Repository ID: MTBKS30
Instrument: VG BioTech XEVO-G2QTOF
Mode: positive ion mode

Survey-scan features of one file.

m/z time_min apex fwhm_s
111.521 6.69 2.3e2 8
836.420 6.70 2.2e2 2
828.366 6.70 1.2e2 5
143.041 6.71 2.1e2 2
295.233 6.71 1.9e2 5
192.142 6.71 1.9e2 4
828.393 6.71 1.5e2 2
153.127 6.71 1.4e2 1
130.008 6.71 4.3e2 13
185.154 6.71 2.0e2 1
113.016 6.71 1.6e2 3
141.985 6.71 1.3e2 1
293.213 6.72 1.5e2 2
128.954 6.72 1.4e2 3
195.993 6.72 1.2e2 9
147.931 6.72 2.0e2 3
182.962 6.72 2.3e2 2
112.519 6.72 1.6e2 2
186.977 6.72 1.5e2 2
190.959 6.72 1.4e2 9
523.205 6.73 1.6e2 2
188.955 6.73 1.5e2 4
190.953 6.73 1.3e2 3
224.163 6.73 1.3e2 4
186.957 6.74 2.1e2 2
169.974 6.74 1.6e2 1
559.254 6.75 1.3e2 1
586.287 6.75 3.7e2 2
495.204 6.76 2.7e2 1
130.048 6.76 1.7e2 2
112.521 6.76 1.4e2 2
558.249 6.76 4.5e2 4
167.143 6.76 1.6e2 3
293.215 6.76 1.5e2 2
541.221 6.76 3.0e2 2
503.209 6.76 2.3e2 1
149.929 6.76 1.4e2 1
141.983 6.77 2.0e2 1
190.956 6.77 1.8e2 1
509.182 6.77 4.8e2 1
541.229 6.77 4.6e2 4
156.991 6.77 1.3e2 2
493.186 6.77 2.3e2 1
579.192 6.78 4.4e2 3
523.216 6.78 3.9e2 2
481.217 6.78 1.2e2 1
186.953 6.78 1.9e2 1
580.182 6.78 2.4e2 1
130.965 6.78 1.9e2 2
102.034 6.79 1.3e2 6
186.980 6.79 1.3e2 2
171.141 6.79 3.8e2 2
544.292 6.79 1.7e2 1
493.179 6.79 1.2e2 1
184.983 6.80 2.9e2 3
922.420 6.80 2.7e2 4
481.227 6.80 2.5e2 3
149.930 6.80 1.2e2 3
527.201 6.80 3.0e2 1
295.229 6.80 2.1e2 3
171.147 6.80 1.6e2 3
355.100 6.80 1.5e2 5
224.162 6.80 1.4e2 2
113.015 6.80 1.6e2 3
493.186 6.81 1.6e2 1
127.040 6.81 1.3e2 3
143.035 6.81 1.2e2 2
110.019 6.81 2.8e2 3
922.447 6.81 2.5e2 2
199.031 6.82 1.3e2 3
521.208 6.82 1.2e2 1
91.503 6.82 1.3e2 3
293.209 6.82 2.3e2 6
422.237 6.82 1.5e2 1
516.250 6.82 1.2e2 3
188.960 6.82 1.2e2 4
188.957 6.83 1.9e2 6
566.215 6.83 3.1e2 5
607.143 6.83 2.6e2 3
565.198 6.83 3.1e2 5
567.211 6.83 2.3e2 3
566.204 6.83 2.1e2 5
186.981 6.83 1.5e2 4
253.213 6.83 1.5e2 4
449.110 6.83 1.4e2 1
149.134 6.83 1.3e2 4
147.933 6.83 1.3e2 3
614.276 6.83 1.2e2 4
190.959 6.84 1.9e2 4
510.204 6.84 1.4e2 3
421.240 6.84 4.0e2 3
139.987 6.84 2.2e2 10
403.226 6.84 1.6e2 4
603.174 6.84 1.5e2 3
184.986 6.87 3.7e2 3
130.966 6.87 3.6e2 3
510.178 6.87 2.9e2 3
128.950 6.87 2.3e2 3
130.050 6.87 1.9e2 3
169.980 6.87 1.6e2 5
421.225 6.87 1.3e2 4
112.518 6.88 2.2e2 5
607.166 6.88 2.2e2 3
491.171 6.88 1.4e2 4
449.106 6.88 2.6e2 4
171.147 6.88 2.0e2 2
171.991 6.88 1.7e2 6
169.082 6.89 1.4e2 3
193.156 6.89 1.4e2 2
274.274 6.89 1.3e2 2
631.274 6.89 2.9e2 2
224.165 6.89 2.8e2 4
156.991 6.89 2.0e2 2
519.222 6.89 1.7e2 1
355.096 6.89 1.4e2 3
90.506 6.90 2.6e2 9
267.198 6.90 1.3e2 3
143.040 6.90 3.0e2 1
504.297 6.90 2.6e2 2
532.331 6.90 2.0e2 3
130.968 6.90 1.6e2 3
199.130 6.90 1.6e2 1
128.949 6.90 2.1e2 3
671.347 6.90 4.4e2 3
163.043 6.90 3.2e2 2
228.190 6.90 2.9e2 2
525.223 6.90 1.3e2 2
130.047 6.90 1.2e2 6
142.121 6.91 1.5e2 3
165.983 6.91 1.2e2 6
441.300 6.91 2.8e2 4
223.989 6.91 1.5e2 1
421.235 6.92 1.3e2 2
584.267 6.92 1.3e2 2
532.339 6.92 1.3e2 3
181.118 6.92 3.0e2 1
169.085 6.92 2.8e2 2
469.256 6.92 2.3e2 1
449.099 6.92 1.9e2 3
423.289 6.92 1.8e2 2
405.279 6.92 1.7e2 1
533.217 6.92 2.9e2 6
111.521 6.92 2.4e2 5
151.036 6.92 1.3e2 3
228.195 6.93 3.4e2 6
230.248 6.93 1.8e2 2
147.934 6.93 1.7e2 1
184.984 6.93 3.5e2 5
163.035 6.93 2.7e2 2
533.226 6.94 4.1e2 3
149.929 6.94 1.7e2 1
113.015 6.94 1.6e2 2
153.126 6.94 1.6e2 1
449.112 6.94 2.8e2 4
223.988 6.94 1.4e2 1
533.199 6.94 1.4e2 2
181.125 6.95 2.5e2 1
527.194 6.95 1.2e2 1
102.033 6.95 1.4e2 6
199.138 6.95 1.2e2 2
355.102 6.96 2.0e2 1
253.216 6.96 1.2e2 2
158.153 6.96 3.8e2 4
128.952 6.96 1.6e2 2
142.123 6.96 1.6e2 3
199.170 6.96 1.2e2 2
184.987 6.97 3.2e2 2
186.956 6.97 2.3e2 3
153.128 6.97 1.6e2 2
275.200 6.97 1.6e2 1
190.959 6.97 1.4e2 1
132.531 6.97 1.4e2 1
224.161 6.97 1.6e2 3
141.981 6.97 1.2e2 3
143.036 6.98 2.2e2 2
183.139 6.98 2.2e2 2
295.225 6.98 1.9e2 1
130.967 6.98 1.6e2 2
197.157 6.98 1.2e2 3
188.957 6.99 2.0e2 5
147.117 6.99 1.4e2 2
128.948 7.00 2.5e2 1
154.990 7.00 1.6e2 5
91.503 7.00 1.4e2 2
223.169 7.00 1.2e2 2
290.267 7.00 1.9e2 2
102.014 7.00 1.7e2 5
140.996 7.00 1.6e2 2
211.174 7.00 1.2e2 4
163.043 7.01 3.4e2 3
355.097 7.01 2.1e2 2
169.976 7.01 1.8e2 1
102.010 7.01 1.3e2 3
139.987 7.01 2.4e2 4
167.142 7.01 2.1e2 4
223.065 7.01 1.8e2 3
148.059 7.02 1.4e2 2
131.535 7.02 1.2e2 5
141.984 7.02 1.8e2 3
449.120 7.02 1.6e2 4
